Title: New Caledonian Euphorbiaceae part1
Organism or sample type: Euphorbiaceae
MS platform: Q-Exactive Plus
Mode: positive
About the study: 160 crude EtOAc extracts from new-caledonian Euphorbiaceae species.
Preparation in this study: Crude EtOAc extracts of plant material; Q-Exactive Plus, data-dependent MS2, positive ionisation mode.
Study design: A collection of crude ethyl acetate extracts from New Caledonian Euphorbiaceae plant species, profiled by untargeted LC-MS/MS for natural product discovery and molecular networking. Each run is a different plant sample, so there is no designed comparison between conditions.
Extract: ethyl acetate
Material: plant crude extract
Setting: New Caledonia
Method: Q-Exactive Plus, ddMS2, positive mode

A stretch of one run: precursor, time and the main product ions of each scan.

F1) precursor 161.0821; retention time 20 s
(161.0821 100%)
(120.0556 76%)
(93.0451 69%)
(68.0500 40%)
(96.0447 22%)
(121.0635 20%)
(119.0603 20%)
(95.0607 19%)
(79.0295 19%)
(134.0710 17%)
(54.0345 7%)
(108.0557 7%)
(67.0298 5%)
(83.0137 5%)
(150.8392 4%)
(92.0504 4%)

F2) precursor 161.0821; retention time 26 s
(161.0822 100%)
(120.0557 88%)
(93.0451 65%)
(68.0500 37%)
(121.0637 36%)
(96.0447 27%)
(95.0607 12%)
(134.0711 9%)
(119.0600 9%)
(69.0452 8%)
(54.0346 6%)
(97.1124 5%)

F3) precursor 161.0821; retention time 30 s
(161.0822 100%)
(120.0558 63%)
(93.0450 48%)
(121.0636 31%)
(68.0501 27%)
(96.0449 26%)
(95.0607 19%)
(119.0606 19%)
(134.0719 9%)
(92.0498 9%)
(79.0297 7%)
(108.0553 6%)
(54.0345 5%)
(66.0343 4%)

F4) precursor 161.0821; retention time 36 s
(161.0823 100%)
(120.0557 68%)
(93.0453 63%)
(68.0500 35%)
(121.0633 34%)
(95.0607 21%)
(96.0445 19%)
(134.0712 9%)
(67.0297 7%)
(79.0296 7%)
(111.0554 6%)
(119.0605 6%)
(66.0341 5%)

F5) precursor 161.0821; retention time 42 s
(161.0823 100%)
(120.0560 90%)
(93.0450 89%)
(68.0500 45%)
(121.0635 38%)
(95.0608 29%)
(96.0447 27%)
(134.0717 21%)
(92.0498 12%)
(119.0610 11%)
(54.0346 8%)
(68.0467 6%)
(111.0553 6%)
(62.0477 6%)
(60.9370 6%)

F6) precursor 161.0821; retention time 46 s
(161.0823 100%)
(120.0558 73%)
(93.0452 70%)
(68.0499 32%)
(121.0635 26%)
(119.0606 26%)
(96.0447 21%)
(134.0710 11%)
(95.0607 10%)
(79.0294 9%)
(111.0557 7%)
(54.0344 6%)
(135.1234 5%)

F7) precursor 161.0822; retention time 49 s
(161.0820 100%)
(120.0557 74%)
(121.0637 50%)
(93.0451 43%)
(68.0500 24%)
(79.0295 23%)
(134.0711 23%)
(105.0699 22%)
(96.0446 14%)
(119.0603 14%)
(119.0856 12%)
(95.0606 11%)
(80.0372 11%)
(54.0344 9%)
(133.1012 9%)
(111.0555 7%)
(67.0296 6%)
(94.0532 5%)
(92.0497 5%)
(135.0661 4%)
(81.0702 3%)
(107.0605 3%)
(69.0453 2%)
(138.0667 2%)
(108.0558 2%)
(93.0701 2%)
(81.0450 2%)
(133.0629 2%)

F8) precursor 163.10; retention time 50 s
(113.9638 100%)
(72.9376 27%)
(131.9742 21%)
(84.9601 17%)
(90.9480 8%)
(112.9669 5%)
(115.9429 3%)
(71.9407 2%)

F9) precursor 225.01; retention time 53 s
(62.0191 100%)
(165.0065 73%)
(61.0113 21%)
(137.0116 21%)
(71.9299 16%)
(90.9481 13%)
(183.0170 11%)
(166.0075 10%)
(64.0149 9%)
(55.9351 9%)
(146.9956 9%)
(150.9512 9%)
(72.9376 9%)
(155.0221 8%)
(179.9543 7%)
(118.9250 7%)
(134.9561 6%)
(151.9593 6%)
(63.0225 6%)
(196.9562 6%)
(136.9353 5%)
(178.9448 5%)
(105.9172 5%)
(87.9069 4%)
(155.9746 4%)
(89.9401 4%)
(152.9664 3%)
(177.9559 3%)

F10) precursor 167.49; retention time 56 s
(134.9198 100%)
(79.0217 56%)
(157.0109 39%)
(152.9303 39%)
(78.0139 29%)
(61.0113 24%)
(116.9094 19%)
(150.9510 18%)
(90.9481 17%)
(62.9906 16%)
(71.9299 11%)
(72.9377 10%)
(134.9559 9%)
(89.9404 7%)
(114.9865 7%)
(143.9671 7%)
(141.0160 6%)
(62.0190 6%)
(123.9914 6%)
(139.0002 5%)
(102.9480 5%)
(152.9659 4%)
(107.9506 4%)
(115.9840 4%)
(149.9438 4%)
(88.9529 3%)
(87.9069 3%)
(144.9883 3%)

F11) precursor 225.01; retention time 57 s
(62.0191 100%)
(165.0066 86%)
(137.0117 25%)
(61.0113 20%)
(183.0173 16%)
(71.9299 15%)
(90.9481 14%)
(55.9351 12%)
(155.0223 11%)
(166.0076 11%)
(146.9960 10%)
(64.0150 8%)
(72.9378 8%)
(134.9563 7%)
(118.9250 7%)
(150.9510 7%)
(105.9174 6%)
(151.9586 6%)
(136.9355 6%)
(63.0223 5%)
(178.9453 5%)
(196.9568 5%)
(155.9744 4%)
(87.9068 4%)
(179.9547 4%)
(89.9401 4%)
(133.9481 4%)
(119.0010 3%)

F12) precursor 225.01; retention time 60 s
(165.0066 100%)
(62.0191 98%)
(137.0116 26%)
(61.0113 17%)
(183.0173 16%)
(71.9299 15%)
(146.9960 12%)
(155.0221 12%)
(166.0075 12%)
(90.9481 11%)
(55.9351 10%)
(72.9376 9%)
(118.9249 8%)
(64.0149 8%)
(134.9562 7%)
(150.9511 6%)
(136.9355 6%)
(151.9591 6%)
(63.0224 6%)
(179.9543 6%)
(105.9173 6%)
(178.9454 5%)
(155.9747 4%)
(89.9402 4%)
(196.9565 4%)
(152.9668 4%)
(133.9483 3%)
(138.0127 3%)

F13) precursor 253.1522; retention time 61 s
(253.1519 100%)
(192.9622 22%)
(61.0113 12%)
(193.9626 5%)
(174.9511 4%)
(178.9467 3%)
(62.0192 2%)
(148.9555 2%)
(79.0216 2%)
(132.9606 1%)
(176.9509 1%)
(78.0136 1%)
(144.1091 1%)
(59.0436 1%)
(94.0186 1%)
(109.0679 1%)
(78.0811 1%)
(107.1425 1%)

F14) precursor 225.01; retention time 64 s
(165.0066 100%)
(62.0191 93%)
(137.0117 32%)
(183.0171 14%)
(155.0223 13%)
(71.9299 13%)
(61.0113 13%)
(90.9481 12%)
(146.9959 12%)
(55.9351 11%)
(166.0075 10%)
(64.0149 9%)
(72.9376 8%)
(150.9511 7%)
(118.9250 7%)
(178.9453 6%)
(63.0224 6%)
(155.9743 5%)
(105.9175 5%)
(151.9587 5%)
(179.9542 4%)
(114.0917 4%)
(87.9070 4%)
(134.9565 4%)
(196.9568 3%)
(136.9358 3%)
(96.0811 3%)
(168.9620 3%)

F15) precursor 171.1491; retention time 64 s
(89.0714 100%)
(171.1492 84%)
(72.0450 73%)
(148.9771 45%)
(130.9665 31%)
(83.0862 21%)
(107.9507 13%)
(89.9402 12%)
(125.9610 10%)
(55.0548 6%)
(111.0444 2%)

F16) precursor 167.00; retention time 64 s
(134.9198 100%)
(157.0109 74%)
(79.0217 56%)
(142.9669 37%)
(152.9302 34%)
(61.0113 26%)
(78.0139 23%)
(90.9481 19%)
(116.9095 18%)
(150.9511 15%)
(71.9299 12%)
(141.0161 11%)
(62.9906 11%)
(138.9999 11%)
(72.9377 10%)
(143.9671 10%)
(134.9562 8%)
(114.9863 6%)
(120.0810 6%)
(89.9402 6%)
(123.9914 6%)
(88.9529 6%)
(102.9482 6%)
(62.0192 5%)
(149.0233 5%)
(149.9429 5%)
(107.9505 4%)
(115.9843 4%)

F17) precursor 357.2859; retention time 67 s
(114.0915 100%)
(227.1754 97%)
(244.2016 52%)
(357.2866 44%)
(131.1180 37%)
(340.2585 31%)
(209.1653 23%)
(96.0812 15%)
(322.2503 14%)
(339.2747 11%)
(61.0112 10%)
(228.1787 5%)
(226.1915 4%)
(113.1079 4%)
(268.8869 4%)
(341.2634 4%)
(245.2057 3%)
(252.0136 2%)
(116.8708 2%)

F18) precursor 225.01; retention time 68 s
(165.0066 100%)
(62.0191 88%)
(137.0117 27%)
(61.0113 15%)
(71.9299 15%)
(146.9958 15%)
(183.0173 14%)
(155.0221 13%)
(166.0079 12%)
(90.9482 11%)
(55.9351 10%)
(64.0149 9%)
(72.9376 9%)
(105.9171 7%)
(118.9251 6%)
(134.9565 6%)
(150.9509 5%)
(151.9587 5%)
(63.0223 5%)
(155.9750 5%)
(136.9352 4%)
(196.9563 4%)
(177.9567 4%)
(81.0703 4%)
(87.9067 4%)
(178.9458 4%)
(89.9403 3%)
(133.9481 3%)

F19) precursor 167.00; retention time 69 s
(134.9198 100%)
(157.0108 74%)
(79.0217 47%)
(142.9669 40%)
(152.9302 34%)
(61.0113 27%)
(78.0139 17%)
(90.9480 17%)
(116.9093 16%)
(143.9669 13%)
(141.0157 12%)
(71.9299 11%)
(138.9999 11%)
(150.9511 10%)
(62.9905 9%)
(149.0234 8%)
(88.9529 8%)
(72.9378 8%)
(89.9402 6%)
(107.0856 5%)
(107.9509 5%)
(149.9434 5%)
(102.9482 5%)
(114.9864 4%)
(62.0191 4%)
(120.0809 4%)
(124.9897 4%)
(139.0754 4%)

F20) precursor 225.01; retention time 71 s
(165.0066 100%)
(62.0191 97%)
(137.0117 28%)
(183.0170 14%)
(71.9299 14%)
(146.9958 14%)
(61.0113 13%)
(155.0222 12%)
(166.0079 12%)
(90.9481 12%)
(55.9351 10%)
(72.9377 9%)
(64.0149 8%)
(134.9559 7%)
(81.0704 6%)
(151.9593 6%)
(105.9173 5%)
(118.9249 5%)
(136.9354 4%)
(150.9510 4%)
(63.0224 4%)
(196.9567 4%)
(155.9748 4%)
(87.9069 4%)
(178.9460 3%)
(89.9402 3%)
(119.0010 3%)

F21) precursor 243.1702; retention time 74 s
(114.0915 100%)
(85.0652 41%)
(113.0599 30%)
(131.1179 14%)
(115.0949 5%)
(208.1332 3%)
(84.9602 3%)

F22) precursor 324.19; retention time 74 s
(294.1787 100%)
(246.9382 11%)
(295.1824 10%)
(228.9288 9%)
(263.9415 7%)
(245.9306 4%)

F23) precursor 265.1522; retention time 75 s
(265.1521 100%)
(142.9504 18%)
(63.9963 15%)
(61.0112 6%)
(186.9396 3%)
(62.0191 2%)
(204.9493 2%)
(205.9274 2%)
(204.9665 2%)
(79.0217 1%)
(238.1844 1%)

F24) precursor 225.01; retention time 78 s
(165.0066 100%)
(62.0191 86%)
(137.0116 26%)
(183.0171 17%)
(71.9299 13%)
(146.9955 12%)
(166.0075 12%)
(55.9351 12%)
(61.0114 12%)
(155.0221 11%)
(90.9480 11%)
(118.9250 10%)
(64.0149 9%)
(155.9745 7%)
(151.9590 6%)
(150.9513 6%)
(72.9376 5%)
(134.9562 5%)
(105.9176 4%)
(63.0223 3%)
(196.9570 3%)
(177.9569 3%)
(136.9349 3%)
(178.9462 2%)
(152.9665 2%)
(89.9402 2%)
(138.0128 2%)
(87.9069 2%)

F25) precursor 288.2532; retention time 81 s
(102.0916 100%)
(288.2531 44%)
(202.1801 22%)
(62.0607 13%)
(69.0704 9%)
(123.1171 5%)
(85.0651 5%)
(184.1702 4%)
(128.1070 4%)
(103.0951 3%)

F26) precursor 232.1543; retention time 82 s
(114.0915 100%)
(214.1436 24%)
(132.1019 18%)
(55.0548 5%)
(101.0599 5%)
(64.9824 4%)
(115.0949 4%)
(69.0704 4%)
(96.0811 4%)
(115.0758 3%)
(215.1474 3%)
(83.0495 2%)

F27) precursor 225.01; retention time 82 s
(165.0065 100%)
(62.0191 100%)
(137.0116 31%)
(183.0173 20%)
(146.9956 15%)
(61.0113 14%)
(155.0222 13%)
(166.0079 12%)
(90.9480 12%)
(55.9352 12%)
(71.9298 11%)
(64.0148 7%)
(155.9745 7%)
(118.9249 7%)
(150.9509 6%)
(151.9588 6%)
(72.9376 6%)
(136.9355 6%)
(177.9564 5%)
(134.9565 4%)
(63.0223 3%)
(184.0180 3%)
(105.9172 3%)
(138.0130 3%)
(93.0702 3%)
(100.1125 2%)
(178.9451 2%)
(156.0244 2%)

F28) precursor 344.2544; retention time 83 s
(114.0915 100%)
(227.1753 33%)
(89.0601 20%)
(131.1178 15%)
(326.2443 14%)
(244.2020 13%)
(228.1592 10%)
(327.2259 9%)
(133.0860 5%)
(96.0810 4%)
(214.1437 3%)

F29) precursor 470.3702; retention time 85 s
(114.0915 100%)
(227.1753 86%)
(244.2019 56%)
(209.1648 50%)
(357.2853 49%)
(470.3685 42%)
(340.2581 39%)
(322.2486 34%)
(453.3440 28%)
(131.1180 20%)
(226.1916 19%)
(96.0811 19%)
(452.3572 17%)
(228.1593 16%)
(339.2753 8%)
(454.3377 4%)
(358.2857 4%)
(103.0727 4%)
(210.7915 4%)

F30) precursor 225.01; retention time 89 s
(165.0067 100%)
(62.0191 87%)
(137.0117 28%)
(183.0169 15%)
(71.9299 15%)
(146.9959 13%)
(90.9482 13%)
(61.0113 12%)
(155.0224 11%)
(155.9748 10%)
(118.9247 10%)
(64.0148 9%)
(72.9377 8%)
(134.9563 8%)
(55.9351 7%)
(166.0080 7%)
(177.9567 6%)
(150.9510 6%)
(151.9588 6%)
(165.0545 5%)
(89.9401 3%)
(105.9172 3%)
(100.1126 3%)
(178.9452 3%)
(107.9503 3%)
(93.0703 2%)
(196.9565 2%)
(63.0224 2%)

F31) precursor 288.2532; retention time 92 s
(288.2530 100%)
(102.0916 43%)
(184.1694 36%)
(202.1800 33%)
(62.0607 28%)
(188.1645 19%)
(69.0704 9%)
(84.0812 7%)
(148.1330 4%)
(128.1070 3%)
(123.1171 3%)
(203.1833 3%)
(146.1173 2%)
(85.0651 2%)
(185.1728 1%)
(103.0948 1%)

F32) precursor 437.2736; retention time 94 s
(407.2625 100%)
(408.2654 16%)
(149.0232 6%)

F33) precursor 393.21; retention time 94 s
(393.2092 100%)
(149.0235 13%)
(266.1835 11%)
(150.0266 6%)
(151.0287 2%)
(71.0859 1%)
(162.0543 1%)
(151.0752 1%)
(55.9518 1%)

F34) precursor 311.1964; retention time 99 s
(152.1067 100%)
(180.1018 92%)
(162.0914 49%)
(114.0915 32%)
(179.1179 24%)
(84.0448 22%)
(96.0447 19%)
(132.1017 9%)
(181.1061 8%)
(153.1099 6%)
(164.1593 4%)
(186.9986 4%)

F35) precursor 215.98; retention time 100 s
(157.0108 100%)
(215.9782 22%)
(61.0113 11%)
(169.9728 9%)
(152.0164 6%)
(138.9999 5%)
(134.0057 5%)
(153.9776 4%)

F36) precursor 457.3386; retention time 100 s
(114.0915 100%)
(227.1752 44%)
(228.1591 24%)
(244.2021 19%)
(439.3272 19%)
(131.1181 16%)
(64.0564 16%)
(340.2570 14%)
(327.2285 12%)
(96.0810 10%)
(357.2837 9%)
(209.1644 8%)
(64.0527 7%)
(440.3161 7%)
(226.1912 7%)
(339.2733 6%)
(228.1794 3%)
(115.0952 3%)

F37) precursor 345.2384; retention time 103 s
(114.0915 100%)
(228.1593 55%)
(327.2275 22%)
(245.1857 14%)
(132.1018 13%)
(227.1751 10%)
(229.1622 6%)
(96.0808 5%)
(69.0705 4%)
(115.0951 3%)
(214.1433 3%)
(115.0756 3%)
(328.2320 3%)
(55.0549 3%)
(65.9945 2%)

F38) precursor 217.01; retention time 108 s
(157.0109 100%)
(61.0113 15%)
(63.9983 13%)
(174.9852 6%)
(139.0003 5%)
(79.0217 2%)

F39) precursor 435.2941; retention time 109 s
(435.2939 100%)
(63.8640 16%)
(63.8601 12%)
(149.0234 8%)
(391.9051 2%)
(151.2982 1%)
(186.6883 1%)

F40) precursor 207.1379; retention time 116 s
(85.0288 100%)
(123.1169 86%)
(207.1377 34%)
(184.9691 23%)
(149.0961 18%)
(109.1014 18%)
(189.1271 13%)
(125.0596 13%)
(121.1014 12%)
(147.1165 12%)
(81.0702 9%)
(119.0858 7%)
(105.0704 6%)
(151.0754 6%)
(147.0806 5%)
(174.9851 5%)
(107.0858 5%)
(145.1012 5%)
(124.1201 5%)
(149.0233 2%)
(109.0652 2%)
(201.9429 2%)
(161.1320 2%)

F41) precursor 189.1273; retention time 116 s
(189.1272 100%)
(171.1166 93%)
(147.1167 31%)
(156.0930 30%)
(145.1010 22%)
(119.0855 14%)
(144.9468 13%)
(159.1164 12%)
(147.0803 10%)
(172.1200 10%)
(79.0216 5%)
(143.0853 5%)
(174.1038 5%)
(131.0851 4%)
(105.0698 3%)
(62.0190 3%)
(129.0708 2%)
(113.9639 2%)
(133.1009 2%)
(155.0220 2%)
(161.1320 2%)
(69.0339 2%)

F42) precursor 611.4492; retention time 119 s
(114.0915 100%)
(227.1750 22%)
(228.1595 18%)
(226.1913 10%)
(340.2601 10%)
(357.2846 9%)
(244.2014 8%)
(322.2489 8%)
(209.1641 8%)
(341.2419 7%)
(96.0809 4%)
(339.2749 3%)
(453.3421 3%)
(452.3580 3%)
(115.0951 3%)
(583.4568 2%)

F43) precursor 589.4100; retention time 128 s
(589.4127 100%)
(64.0756 9%)
(64.0720 1%)
(512.7003 1%)
(309.8431 1%)
(124.0464 1%)
(99.9076 1%)
(394.8500 1%)

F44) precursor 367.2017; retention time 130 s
(180.1018 100%)
(367.2014 72%)
(305.1653 13%)
(64.9905 13%)
(156.0809 11%)
(337.1905 11%)
(206.1176 8%)
(222.1272 5%)
(144.0806 5%)
(194.1180 4%)
(181.1047 4%)
(236.1269 3%)
(349.1926 3%)

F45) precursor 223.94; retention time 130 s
(62.0191 100%)
(155.9745 33%)
(177.9563 22%)
(165.0063 22%)
(71.9297 12%)
(90.9480 11%)
(156.9826 9%)
(55.9350 9%)
(61.0113 7%)
(118.9252 7%)
(151.9587 5%)
(178.9460 4%)
(72.9375 4%)
(134.9559 3%)
(105.9172 3%)
(89.9403 3%)
(159.9454 3%)
(200.9717 3%)
(146.9956 3%)
(137.0113 3%)
(183.0174 3%)
(153.9595 3%)
(165.0554 3%)
(150.9510 3%)
(136.9354 2%)
(121.0648 2%)
(135.9277 2%)
(116.9095 2%)

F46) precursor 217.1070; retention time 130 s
(155.0701 100%)
(111.0443 58%)
(173.0808 42%)
(157.0109 33%)
(217.1066 23%)
(83.0496 19%)
(101.0600 16%)
(129.0547 12%)
(55.0549 9%)
(89.0601 7%)
(156.0734 7%)
(127.0754 5%)
(61.0112 5%)
(87.0443 5%)
(85.0651 4%)
(89.0237 4%)
(112.0478 3%)
(83.0861 3%)

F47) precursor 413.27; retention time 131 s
(114.0915 100%)
(228.1595 33%)
(245.1859 11%)
(341.2441 8%)
(227.1754 8%)
(209.1652 4%)
(169.1340 3%)
(96.0810 2%)

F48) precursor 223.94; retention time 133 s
(62.0191 100%)
(155.9744 38%)
(177.9559 22%)
(165.0064 18%)
(71.9298 11%)
(55.9350 9%)
(156.9828 8%)
(72.9376 8%)
(118.9250 8%)
(165.0545 7%)
(90.9482 5%)
(137.9639 4%)
(61.0112 4%)
(151.9588 4%)
(93.0702 4%)
(105.9172 4%)
(200.9717 3%)
(178.9458 3%)
(136.9357 3%)
(87.9066 3%)
(159.9462 3%)
(121.0646 3%)
(132.9590 3%)
(137.0123 3%)
(117.9171 2%)
(95.0859 2%)
(183.0167 2%)
(83.0497 2%)

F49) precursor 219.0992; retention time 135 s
(219.0991 100%)
(192.9624 15%)
(150.9508 12%)
(134.9563 10%)
(152.9665 6%)
(157.0108 5%)
(159.0065 3%)
(168.9621 2%)
(84.9602 2%)
(189.0910 2%)
(196.9578 2%)
(178.9453 2%)
(188.8008 2%)
(61.0411 2%)
(203.1430 2%)
(214.1669 2%)

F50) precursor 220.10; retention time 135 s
(134.9559 100%)
(150.9513 90%)
(192.9623 87%)
(220.1024 86%)
(174.9851 75%)
(152.9666 42%)
(178.9453 17%)
(61.0113 17%)
(196.9571 12%)
(184.1251 11%)
(165.0902 10%)
(66.0134 9%)
(168.9612 9%)
(84.9603 8%)

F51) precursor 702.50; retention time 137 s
(701.4935 100%)
(702.4966 89%)
